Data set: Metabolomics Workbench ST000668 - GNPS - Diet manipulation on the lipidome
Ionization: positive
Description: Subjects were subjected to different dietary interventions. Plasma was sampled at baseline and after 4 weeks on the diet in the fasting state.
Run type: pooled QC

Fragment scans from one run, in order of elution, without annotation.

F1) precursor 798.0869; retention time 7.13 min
184.0728 718
185.0762 21
786.5971 999
787.6005 127

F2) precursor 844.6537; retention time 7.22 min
184.0727 160
630.5515 28
771.6213 272
786.5988 999
844.6425 245

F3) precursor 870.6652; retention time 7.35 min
184.0732 385
812.6144 999
870.6528 122

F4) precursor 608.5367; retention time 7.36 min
135.1156 33
163.1482 27
223.0512 35
224.0529 37
225.0584 27
243.2113 30
261.2199 69
272.2067 29
279.1129 41
280.1181 73
281.1204 74
282.1235 43
311.2583 135
313.2730 266
335.2599 134
336.1834 73
337.1805 54
337.1961 30
337.2718 145
338.1851 53
573.4863 999
591.4946 169

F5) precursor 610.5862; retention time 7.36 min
59.0630 71
225.0578 28
261.2194 48
273.2160 31
279.1127 36
280.1165 89
281.1203 64
282.1232 32
311.2585 61
313.2723 245
335.2577 121
336.1773 40
337.1841 38
337.2729 105
338.1861 39
339.2848 27
573.4845 769
575.4876 72
591.4949 100
608.3232 999
608.5198 163
610.5835 122

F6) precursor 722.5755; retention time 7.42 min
184.0727 37
579.5338 664
580.5368 131
581.5409 999
720.5538 98

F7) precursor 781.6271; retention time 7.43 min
184.0727 39
579.5338 127
580.5381 146
581.5402 999
598.5529 58
640.5711 73
722.5586 766

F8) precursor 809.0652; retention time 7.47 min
184.0721 180
624.5650 200
625.5703 24
748.5536 316
749.5541 30
762.5919 85
800.6111 999
807.5604 143

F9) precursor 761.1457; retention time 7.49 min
184.0730 999
185.0757 127
186.0768 26

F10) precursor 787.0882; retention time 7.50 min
124.9992 23
184.0731 999
185.0755 109
639.5669 71
772.6165 194
780.5791 143

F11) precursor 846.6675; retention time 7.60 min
184.0725 134
607.3871 23
663.4501 76
788.6134 999

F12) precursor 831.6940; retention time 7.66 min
184.0724 313
773.6429 120
813.6812 8
829.0250 6
831.6916 999

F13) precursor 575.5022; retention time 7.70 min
149.0231 999
167.0331 121
191.0695 30
209.0799 31
279.1582 57
391.2822 73
575.5021 219

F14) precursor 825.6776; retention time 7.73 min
184.0733 485
799.6650 999
825.6748 695

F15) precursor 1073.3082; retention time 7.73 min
184.0729 212
799.6649 492
825.6771 999
1073.3009 96

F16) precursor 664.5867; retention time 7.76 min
440.2026 25
449.3336 21
495.2628 37
496.2671 88
551.3246 23
552.3292 102
608.3909 140
615.4924 999
664.5829 355

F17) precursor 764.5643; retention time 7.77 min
102.1281 24
184.0725 869
185.0753 222
186.0764 97
439.2003 43
440.2048 52
495.2640 97
496.2673 245
551.3248 62
552.3286 247
579.5327 143
607.3862 54
608.3926 308
615.4933 814
663.4555 30
664.4539 999
664.5834 723
762.1636 42

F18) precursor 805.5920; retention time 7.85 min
184.0725 45
325.2750 29
339.2901 32
589.5175 138
601.5195 201
624.5556 54
641.5092 999

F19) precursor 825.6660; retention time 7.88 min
184.0739 804
185.0768 20
766.5435 17
795.6693 45
813.6797 804
825.6597 999

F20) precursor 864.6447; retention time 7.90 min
184.0731 179
790.6151 58
813.6816 72
825.6581 226
834.5937 138
834.6475 57
848.6472 999
864.6431 212

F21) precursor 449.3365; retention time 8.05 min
59.0632 264
149.0229 999
167.0327 185
191.0688 77
209.0818 107
279.1651 27
391.2797 188
436.3446 42
449.3322 67

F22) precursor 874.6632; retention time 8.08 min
184.0731 240
813.6801 33
824.6454 103
827.6955 226
850.6656 999
874.6644 359

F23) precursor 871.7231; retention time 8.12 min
184.0725 175
262.2522 27
602.5840 118
620.5939 26
811.6544 21
812.5621 22
813.6812 999
871.7319 144

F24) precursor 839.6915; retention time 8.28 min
184.0730 47
640.5962 197
764.5911 341
801.6832 34
823.6645 999
839.6821 272

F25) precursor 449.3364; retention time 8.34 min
59.0629 278
149.0231 999
167.0338 135
191.0710 43
209.0808 46
279.1585 85
391.2821 207
449.3396 49

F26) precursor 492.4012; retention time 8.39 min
102.1282 353
121.0254 108
149.0231 999
149.0503 60
149.0994 80
171.0352 85
177.0058 163
177.0397 205
177.0503 174
191.0740 45
195.0177 457
195.0492 377
195.0675 159
205.0895 93
209.0795 71
219.0557 584
219.0900 145
237.0583 75
237.0674 125
279.0943 550
279.1643 27
419.2401 250

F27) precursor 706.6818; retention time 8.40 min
59.0617 49
259.1685 25
313.2737 155
327.2903 26
341.3050 153
407.2553 22
529.4608 141
579.5311 999
597.5434 21
614.5657 105
619.5245 659
631.6185 26
694.5420 61
694.6145 26
694.6909 21
706.6827 84

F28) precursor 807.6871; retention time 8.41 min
184.0723 286
579.5312 70
619.5227 38
758.5651 356
786.5983 999
807.6837 78

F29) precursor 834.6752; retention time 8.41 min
184.0723 41
361.2713 8
474.3692 8
579.5322 17
619.5265 14
748.6158 12
758.5662 118
786.5963 371
807.5657 47
807.6270 13
807.6815 40
834.6744 999

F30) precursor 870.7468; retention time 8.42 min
184.0724 99
786.5965 41
834.6733 258
850.6664 999
870.7422 126

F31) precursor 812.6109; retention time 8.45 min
184.0730 288
264.2687 118
337.2742 21
550.6260 29
604.5998 56
605.5480 84
614.6209 60
627.5871 32
632.6327 219
640.5845 30
650.6415 36
654.5701 35
654.6401 30
751.5748 56
760.5814 544
794.6840 488
810.6017 999
812.6160 548

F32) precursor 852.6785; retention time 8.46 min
184.0731 176
654.6144 156
666.6085 25
764.5938 29
778.6057 306
790.6021 40
812.6165 21
823.6631 121
837.6797 999
849.6758 325
852.6814 998

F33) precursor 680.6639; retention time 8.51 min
59.0629 118
381.2997 62
383.3150 62
463.3763 30
519.4366 23
607.3896 30
630.6149 36
663.4523 95
670.6088 999
680.6633 736

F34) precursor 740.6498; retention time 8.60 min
59.0627 333
282.2792 164
287.2743 20
301.2178 34
319.2274 91
350.3395 32
361.2739 101
369.3512 999
370.3552 33
607.5646 34
669.5634 22
687.5685 158
704.5883 27
705.5038 23
722.5103 226
722.6069 717
722.7154 23

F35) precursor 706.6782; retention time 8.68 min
59.0627 63
409.3306 23
411.3450 29
630.6156 31
631.5630 62
648.6244 65
652.6424 29
666.6301 47
670.6078 999
706.6780 341

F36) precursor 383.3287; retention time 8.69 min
59.0663 771
81.0767 645
133.0999 165
135.1170 999

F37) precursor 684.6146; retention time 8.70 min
252.2695 20
264.2686 256
266.2840 41
278.2842 295
282.2782 32
296.2952 40
383.3300 300
439.3765 20
462.3625 33
614.6221 51
626.6213 78
644.6311 956
662.5375 984
662.6404 245
684.6147 999

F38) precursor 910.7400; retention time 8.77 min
184.0722 69
793.6226 30
852.6830 999
875.7066 131

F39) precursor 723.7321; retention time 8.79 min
59.0624 37
88.1128 28
250.2541 41
264.2683 129
268.2595 23
369.3516 200
370.3553 144
413.2648 46
440.3781 35
600.6060 86
618.6162 686
636.6239 126
658.6108 999
679.6885 21
723.7238 67

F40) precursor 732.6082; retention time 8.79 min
184.0737 28
250.2514 38
264.2675 122
282.2837 28
369.3515 281
370.3548 220
413.2770 35
440.3858 23
588.6095 26
600.6064 119
618.6169 671
636.6351 160
658.6097 999
658.6714 27
679.5018 30
706.5071 26
723.5114 51
723.5370 35
723.5755 26
723.6144 158
723.7357 120
732.6130 160

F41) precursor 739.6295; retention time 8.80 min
59.0627 266
184.0725 25
264.2691 33
369.3491 77
370.3550 76
413.2682 23
435.3398 17
573.4899 14
600.6070 33
618.6156 295
636.6275 57
658.6114 430
706.4960 18
715.5842 14
723.5277 23
723.6212 84
723.7314 37
732.5366 17
732.5624 26
732.6082 88
737.2746 12
739.6324 999

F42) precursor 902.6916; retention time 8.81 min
184.0731 198
575.5039 35
605.4741 32
629.4736 68
739.6303 40
829.7146 999
843.6161 22
902.6985 679

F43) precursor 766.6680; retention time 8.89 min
88.1122 111
264.2671 60
293.2123 59
311.2211 74
333.2022 116
369.3499 488
383.3153 115
409.3305 150
437.3594 59
577.5184 144
632.6301 152
633.6323 97
647.4579 80
647.5565 235
650.6422 61
682.5969 451
696.5773 89
701.5400 881
737.5644 94
737.6152 999
737.7445 620
766.6697 351

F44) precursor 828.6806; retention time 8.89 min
184.0724 386
627.5833 22
647.5560 20
682.5941 32
701.5386 97
737.6157 104
737.7419 62
766.5593 22
766.6675 38
784.0584 21
786.5956 999
810.5959 778
828.6833 677

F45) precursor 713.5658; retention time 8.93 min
579.5278 293
632.6292 34
672.6224 999
687.5479 59
694.5309 45
713.5633 123

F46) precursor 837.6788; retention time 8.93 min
184.0723 290
579.5309 148
654.6078 45
672.6216 620
687.5501 40
713.5648 164
758.5634 999
778.5994 100
802.6943 33
837.6749 819

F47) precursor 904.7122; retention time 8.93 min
184.0722 156
577.5156 44
579.5294 82
605.4735 52
631.4912 77
654.6140 78
672.6221 323
687.5527 20
713.5646 71
758.5643 519
758.6298 19
778.6040 157
802.6996 30
837.6759 757
887.7285 16
904.7121 999

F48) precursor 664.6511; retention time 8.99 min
264.2651 53
268.2979 477
278.2815 280
298.3024 42
340.3610 217
590.6299 350
591.5935 59
608.5564 100
608.5842 40
608.6332 999
608.6602 77
608.6921 80
628.6395 122
646.6234 62
646.6477 992
647.5416 21
664.6537 465

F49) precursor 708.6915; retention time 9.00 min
59.0628 238
268.2995 29
278.2823 45
301.2142 47
369.3510 711
409.3304 47
411.3454 136
435.3462 101
491.4070 44
519.4408 26
549.4909 34
575.5033 67
590.6199 29
608.6325 83
628.6373 31
632.6317 31
634.5850 32
646.6484 177
664.6580 62
669.5579 250
704.5769 149
708.6945 999

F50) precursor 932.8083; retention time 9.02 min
493.3867 42
533.4181 60
547.4694 23
549.4862 55
573.4854 31
575.4980 66
589.4819 23
599.5013 65
601.5191 21
603.5336 103
613.4810 132
615.4974 121
632.4951 30
633.5023 41
751.7617 29
852.6813 25
860.7313 106
875.7065 230
879.7406 34
893.7194 166
897.7512 111
910.7242 999

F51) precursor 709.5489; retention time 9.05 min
59.0626 44
278.2834 43
341.2077 44
347.1751 31
436.3489 24
441.2907 48
550.4886 26
576.5051 21
591.3917 21
632.6327 27
646.6464 157
647.4562 999
664.6572 60
709.5511 763

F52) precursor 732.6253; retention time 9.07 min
184.0729 85
278.2839 49
341.2080 45
369.3509 146
370.3568 22
411.3469 22
412.3462 20
436.3480 33
549.4845 30
550.4880 43
576.5029 24
628.6331 25
632.6323 31
646.6475 228
647.4557 105
664.6594 76
709.5508 999
709.6143 185
709.6982 419
732.6213 495

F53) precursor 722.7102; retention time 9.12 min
59.0625 511
147.1185 54
215.1794 50
293.2100 67
311.2207 124
369.3492 999
411.3438 47
423.3445 109
425.3636 115
439.3835 47
495.4364 66
549.4810 67
561.4880 55
563.4907 73
581.5451 192
602.5278 48
633.6340 70
651.6439 73
661.6044 73
696.6006 724
696.6820 196
722.7095 722

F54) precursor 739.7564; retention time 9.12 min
88.1133 99
293.2104 124
311.2204 122
369.3493 911
370.3541 80
397.3271 55
423.3405 111
425.3596 221
437.3640 93
477.3931 60
575.5114 91
581.5342 124
602.5139 78
678.6785 81
679.5734 65
696.5539 61
696.5908 487
696.6681 147
722.4899 96
722.6234 999
722.7090 756
739.7560 311

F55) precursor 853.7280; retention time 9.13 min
184.0730 263
537.4485 25
597.4835 33
696.6008 30
722.6270 24
739.5815 40
758.5684 479
782.5667 444
810.5981 999
810.7181 24

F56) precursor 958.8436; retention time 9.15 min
88.1130 33
573.4886 31
575.5016 272
599.5024 41
601.5173 43
621.4855 35
639.4973 21
645.4874 25
853.7219 187
854.6931 43
871.6961 30
878.6965 46
888.7599 61
901.7219 383
919.7415 40
923.7574 22
929.7778 167
936.7431 999

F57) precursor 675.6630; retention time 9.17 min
360.3513 181
369.3510 105
640.6259 999
671.5733 68
675.6603 122

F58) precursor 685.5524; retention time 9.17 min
183.1739 27
317.2070 33
360.3500 91
369.3504 61
383.3135 64
384.3186 23
411.3453 622
412.3490 198
439.3763 602
440.3800 219
467.4080 845
468.4110 296
495.4398 252
496.4406 90
523.4692 215
524.4720 86
551.5015 89
552.5034 41
640.6259 999
671.5773 36
675.6564 122
685.5475 81

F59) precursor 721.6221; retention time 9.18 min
59.0621 37
369.3507 70
370.3545 96
411.3461 115
412.3488 72
439.3763 125
440.3795 77
467.4033 183
468.4144 135
495.4318 67
496.4405 44
523.4656 63
524.4713 39
640.6219 203
649.5977 24
684.6086 260
685.5496 189
685.6129 345
689.5674 999
689.6540 68
721.6154 85

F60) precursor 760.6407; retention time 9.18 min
184.0724 841
411.3434 88
439.3775 197
440.3800 77
463.3752 159
465.3895 76
467.4053 156
468.4129 82
489.3945 65
523.4715 92
601.5157 111
640.6253 193
684.6110 233
685.5497 204
685.6130 331
689.5653 944
721.4866 83
721.6180 93
743.6076 66
754.6135 63
754.6871 384
760.6356 999

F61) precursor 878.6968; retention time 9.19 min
184.0726 193
489.3922 23
491.4058 20
549.4849 38
561.4491 31
563.4664 29
575.4991 25
587.4633 45
589.4776 20
597.4800 15
599.5004 15
601.5212 17
615.4941 28
689.5643 20
759.5737 17
760.5801 114
760.6379 52
786.5983 546
843.6990 129
860.6749 31
860.7243 165
878.6979 999

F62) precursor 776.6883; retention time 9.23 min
88.1127 215
184.0716 24
343.2223 40
369.3525 22
466.3962 24
494.4258 23
522.4583 30
523.4673 35
524.4706 67
577.5128 22
680.6172 50
710.6259 91
711.5633 837
711.6259 164
723.6343 220
747.6354 999
776.6829 529

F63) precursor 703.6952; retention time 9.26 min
184.0720 32
264.2689 18
319.2223 51
360.3509 36
369.3492 129
640.6219 297
646.6433 67
647.5752 67
664.6448 219
687.5648 645
703.6939 999
